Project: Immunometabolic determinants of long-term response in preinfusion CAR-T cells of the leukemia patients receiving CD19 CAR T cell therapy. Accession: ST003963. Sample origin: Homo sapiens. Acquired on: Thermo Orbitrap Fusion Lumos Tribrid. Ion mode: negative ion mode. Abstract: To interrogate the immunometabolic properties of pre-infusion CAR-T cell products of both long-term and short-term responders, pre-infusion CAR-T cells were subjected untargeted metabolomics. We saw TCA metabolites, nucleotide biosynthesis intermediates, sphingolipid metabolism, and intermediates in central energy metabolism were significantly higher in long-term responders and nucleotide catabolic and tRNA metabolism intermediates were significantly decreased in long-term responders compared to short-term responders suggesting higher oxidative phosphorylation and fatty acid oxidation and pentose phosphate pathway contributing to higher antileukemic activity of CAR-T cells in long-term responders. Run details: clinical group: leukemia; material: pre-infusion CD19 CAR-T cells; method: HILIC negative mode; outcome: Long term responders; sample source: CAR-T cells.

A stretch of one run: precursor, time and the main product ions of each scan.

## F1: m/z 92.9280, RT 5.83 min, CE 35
92.9277 [100%]
65.0142 [93%]
59.0135 [77%]
64.0063 [42%]
65.9981 [25%]
60.0170 [7%]
88.9613 [6%]
59.9770 [5%]

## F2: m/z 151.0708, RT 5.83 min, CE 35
88.0667 [100%]
106.0774 [78%]
86.0511 [40%]
151.0705 [34%]
92.9277 [27%]
136.0164 [4%]
133.0598 [3%]
107.0500 [3%]

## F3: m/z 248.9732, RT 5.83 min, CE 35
248.9728 [100%]
219.0437 [5%]
75.0085 [3%]
189.0332 [3%]
71.0028 [3%]
94.9250 [2%]
59.0135 [2%]
118.0540 [2%]
57.9762 [2%]
74.0245 [2%]
95.0527 [2%]
64.0616 [2%]

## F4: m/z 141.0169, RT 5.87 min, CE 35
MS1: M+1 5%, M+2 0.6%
59.0136 [100%]

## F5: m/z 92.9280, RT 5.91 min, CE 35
92.9277 [100%]
65.0142 [83%]
59.0136 [73%]
64.0064 [37%]
65.9982 [25%]
66.0175 [6%]
56.9139 [5%]
58.0397 [5%]
52.0109 [5%]

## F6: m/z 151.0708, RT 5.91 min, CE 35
106.0774 [100%]
88.0668 [96%]
86.0511 [39%]
151.0706 [32%]
92.9278 [30%]
115.0033 [4%]
59.0136 [4%]
118.8997 [4%]
136.0164 [4%]
71.0137 [4%]
107.0502 [3%]

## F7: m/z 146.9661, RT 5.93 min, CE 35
61.9881 [100%]
89.0241 [7%]

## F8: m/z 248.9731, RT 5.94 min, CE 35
248.9728 [100%]
73.0292 [4%]
61.9880 [3%]
219.0449 [3%]

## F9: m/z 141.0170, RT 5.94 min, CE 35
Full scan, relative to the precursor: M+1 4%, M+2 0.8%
59.0135 [100%]

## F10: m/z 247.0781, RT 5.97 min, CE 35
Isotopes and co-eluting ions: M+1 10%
165.0747 [100%]
148.0484 [45%]
72.0089 [15%]

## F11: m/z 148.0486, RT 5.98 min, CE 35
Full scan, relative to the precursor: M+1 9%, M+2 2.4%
148.0480 [100%]
103.9567 [22%]
59.0135 [14%]
133.1478 [12%]
105.9271 [11%]
70.0631 [10%]
70.0294 [10%]

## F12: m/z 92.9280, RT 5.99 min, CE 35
65.0142 [100%]
59.0136 [98%]
92.9277 [85%]
64.0064 [30%]
65.9983 [26%]
60.0170 [8%]
66.0001 [5%]

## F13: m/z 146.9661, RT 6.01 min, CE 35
61.9880 [100%]
89.0241 [5%]

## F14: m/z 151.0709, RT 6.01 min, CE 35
88.0667 [100%]
106.0773 [94%]
86.0511 [37%]
151.0704 [31%]
92.9277 [21%]
59.0135 [4%]
136.0158 [3%]
71.0137 [3%]

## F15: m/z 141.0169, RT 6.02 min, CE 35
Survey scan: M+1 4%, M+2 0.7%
59.0135 [100%]

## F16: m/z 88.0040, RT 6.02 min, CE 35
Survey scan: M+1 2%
88.0037 [100%]
88.0402 [14%]

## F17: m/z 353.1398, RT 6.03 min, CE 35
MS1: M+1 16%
165.0747 [100%]
148.0484 [34%]
353.1396 [11%]
72.0088 [7%]

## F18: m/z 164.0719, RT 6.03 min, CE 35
147.0450 [100%]
164.0715 [55%]
72.0089 [44%]
91.0551 [6%]
148.0485 [5%]
92.0587 [3%]

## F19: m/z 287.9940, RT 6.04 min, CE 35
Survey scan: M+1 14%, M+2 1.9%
59.0135 [100%]
232.9244 [32%]
214.9136 [16%]
60.0168 [11%]
234.9212 [11%]
204.9732 [8%]
228.9737 [7%]
144.9519 [4%]
61.9880 [4%]
216.9105 [3%]
203.9727 [3%]

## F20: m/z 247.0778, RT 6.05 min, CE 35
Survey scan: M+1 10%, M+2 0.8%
165.0748 [100%]
148.0484 [42%]
72.0089 [12%]

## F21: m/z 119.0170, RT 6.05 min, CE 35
59.0135 [100%]

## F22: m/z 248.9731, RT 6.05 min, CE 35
248.9728 [100%]
219.0439 [5%]
167.0795 [5%]
61.9883 [4%]
148.0484 [3%]
59.0135 [3%]
187.0163 [2%]
117.0570 [2%]
63.9428 [2%]

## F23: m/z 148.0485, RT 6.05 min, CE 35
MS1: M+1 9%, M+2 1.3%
148.0484 [100%]
59.0137 [15%]
103.9566 [14%]
61.9881 [11%]
62.9852 [8%]
126.0843 [6%]
82.9766 [5%]
130.8455 [5%]

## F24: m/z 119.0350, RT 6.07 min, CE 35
59.0135 [100%]

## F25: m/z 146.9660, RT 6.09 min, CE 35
61.9881 [100%]

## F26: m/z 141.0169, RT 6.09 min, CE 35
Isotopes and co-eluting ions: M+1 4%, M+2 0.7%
59.0135 [100%]

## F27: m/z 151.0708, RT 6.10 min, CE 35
88.0668 [100%]
106.0774 [92%]
151.0706 [36%]
86.0511 [30%]
92.9278 [5%]
133.0600 [4%]
136.0162 [3%]

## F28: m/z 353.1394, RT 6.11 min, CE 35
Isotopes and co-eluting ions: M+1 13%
165.0748 [100%]
148.0484 [36%]
353.1396 [9%]
72.0089 [8%]
165.1482 [4%]

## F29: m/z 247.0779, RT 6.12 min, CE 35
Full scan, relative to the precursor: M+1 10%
165.0747 [100%]
148.0483 [46%]
72.0089 [12%]

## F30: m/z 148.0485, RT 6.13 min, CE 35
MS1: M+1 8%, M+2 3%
148.0484 [100%]
103.9565 [67%]
61.9881 [44%]
59.0137 [36%]
62.9851 [23%]
120.0267 [17%]

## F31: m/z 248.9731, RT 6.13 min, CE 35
248.9730 [100%]
59.0136 [3%]
61.9880 [3%]
219.0437 [3%]
210.8195 [2%]
239.1686 [2%]
66.8900 [2%]
65.9980 [2%]
242.9193 [2%]

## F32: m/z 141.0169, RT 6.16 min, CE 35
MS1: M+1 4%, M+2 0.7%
59.0135 [100%]

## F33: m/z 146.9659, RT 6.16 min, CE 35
61.9880 [100%]

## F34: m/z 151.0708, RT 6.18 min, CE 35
106.0772 [100%]
88.0667 [100%]
151.0703 [40%]
86.0510 [33%]
133.0596 [3%]
136.0161 [3%]

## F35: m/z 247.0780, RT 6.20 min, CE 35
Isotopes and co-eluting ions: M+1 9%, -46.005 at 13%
165.0748 [100%]
148.0484 [37%]
165.1482 [18%]
72.0088 [11%]
147.1378 [8%]
165.0338 [7%]
59.0135 [4%]

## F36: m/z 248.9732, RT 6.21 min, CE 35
248.9729 [100%]
75.0084 [7%]
122.9734 [2%]
74.9235 [2%]
186.0137 [2%]
236.0377 [2%]
88.0676 [2%]
157.8385 [2%]
68.9296 [2%]
142.9165 [2%]
87.8746 [2%]
85.0555 [2%]
80.0702 [2%]
80.8875 [2%]

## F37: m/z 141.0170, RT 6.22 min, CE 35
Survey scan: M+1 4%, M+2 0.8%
59.0136 [100%]
60.0169 [93%]
115.0298 [12%]

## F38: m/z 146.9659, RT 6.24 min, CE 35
61.9881 [100%]

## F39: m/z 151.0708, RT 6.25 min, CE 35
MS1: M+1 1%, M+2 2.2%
106.0773 [100%]
88.0667 [99%]
151.0705 [37%]
86.0511 [36%]
136.0161 [5%]

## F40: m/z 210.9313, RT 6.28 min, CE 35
104.9954 [100%]
68.9957 [86%]
170.9870 [62%]
161.9265 [56%]
73.0389 [53%]
166.9498 [49%]
92.9955 [45%]

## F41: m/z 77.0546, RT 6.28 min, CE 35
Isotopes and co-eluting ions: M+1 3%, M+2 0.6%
77.0544 [100%]
59.0136 [58%]
50.7150 [2%]

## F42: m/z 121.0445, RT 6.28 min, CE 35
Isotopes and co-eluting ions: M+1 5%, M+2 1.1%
78.0577 [100%]
77.0544 [34%]
103.0307 [10%]
94.0296 [4%]

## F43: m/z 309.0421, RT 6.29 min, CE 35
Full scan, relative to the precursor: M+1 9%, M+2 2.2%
143.0261 [100%]
309.0414 [88%]
307.0291 [19%]
240.0479 [14%]
77.0545 [5%]
141.0135 [4%]
283.0620 [3%]

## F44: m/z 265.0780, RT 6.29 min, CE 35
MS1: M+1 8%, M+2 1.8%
121.0440 [100%]
77.0543 [34%]
102.0272 [4%]

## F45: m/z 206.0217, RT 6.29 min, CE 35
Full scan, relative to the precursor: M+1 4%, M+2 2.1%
121.0440 [100%]
77.0543 [57%]
61.9880 [23%]
102.0272 [6%]

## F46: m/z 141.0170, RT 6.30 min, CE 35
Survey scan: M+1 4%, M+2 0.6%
59.0135 [100%]

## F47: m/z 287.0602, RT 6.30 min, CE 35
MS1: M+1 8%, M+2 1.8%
121.0441 [100%]
77.0543 [31%]
102.0273 [4%]
143.0260 [3%]

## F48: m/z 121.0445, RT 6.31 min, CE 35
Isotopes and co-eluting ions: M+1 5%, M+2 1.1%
79.0586 [100%]
77.0543 [99%]
104.0316 [11%]
78.0577 [7%]
95.0135 [4%]
102.0272 [3%]

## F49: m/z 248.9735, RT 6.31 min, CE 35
248.9729 [100%]
61.9881 [4%]
178.2931 [3%]
93.1567 [2%]
149.6040 [2%]
111.7509 [2%]
63.3961 [2%]
149.6555 [2%]
149.6255 [2%]
153.1732 [2%]
217.2907 [2%]
181.7083 [2%]
149.6357 [2%]
237.5597 [2%]
87.1775 [2%]
62.6295 [2%]
74.6497 [2%]

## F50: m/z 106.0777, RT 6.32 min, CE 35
106.0773 [100%]
59.0135 [4%]
65.0142 [2%]
60.0170 [1%]

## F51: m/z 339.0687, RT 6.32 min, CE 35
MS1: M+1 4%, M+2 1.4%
173.0520 [100%]
339.0674 [93%]
143.0259 [33%]
146.0696 [12%]
337.0551 [4%]
106.0772 [4%]
270.0746 [4%]

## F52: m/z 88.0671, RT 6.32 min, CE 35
86.0510 [100%]
88.0667 [50%]

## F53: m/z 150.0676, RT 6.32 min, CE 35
87.0633 [100%]
105.0738 [91%]
150.0669 [41%]
85.0476 [36%]
88.0667 [23%]
106.0772 [20%]
86.0510 [8%]
132.0564 [3%]

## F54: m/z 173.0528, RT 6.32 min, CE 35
173.0524 [100%]
154.9473 [43%]
146.0700 [38%]
106.0774 [13%]
104.0618 [12%]
144.0543 [3%]
111.0813 [3%]
76.9699 [3%]

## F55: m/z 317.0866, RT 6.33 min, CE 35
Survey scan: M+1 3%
121.0441 [100%]
77.0543 [28%]
173.0523 [11%]
102.0273 [4%]

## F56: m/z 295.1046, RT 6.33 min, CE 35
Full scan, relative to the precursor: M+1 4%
121.0442 [100%]
77.0544 [31%]
173.0524 [23%]
102.0274 [3%]

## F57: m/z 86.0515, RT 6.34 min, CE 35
86.0511 [100%]
59.0136 [7%]
73.9806 [5%]
55.0302 [5%]
58.9958 [4%]

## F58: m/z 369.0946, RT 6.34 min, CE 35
173.0521 [100%]
369.0939 [61%]
146.0697 [11%]
106.0773 [4%]

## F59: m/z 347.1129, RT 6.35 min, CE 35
173.0524 [100%]
151.0707 [42%]
347.1123 [21%]
106.0775 [11%]
146.0700 [11%]
88.0669 [8%]

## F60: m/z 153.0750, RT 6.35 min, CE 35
88.0667 [100%]
108.0815 [70%]
106.0772 [64%]
153.0746 [41%]
86.0510 [36%]
90.0709 [36%]
88.0553 [13%]
135.0640 [3%]
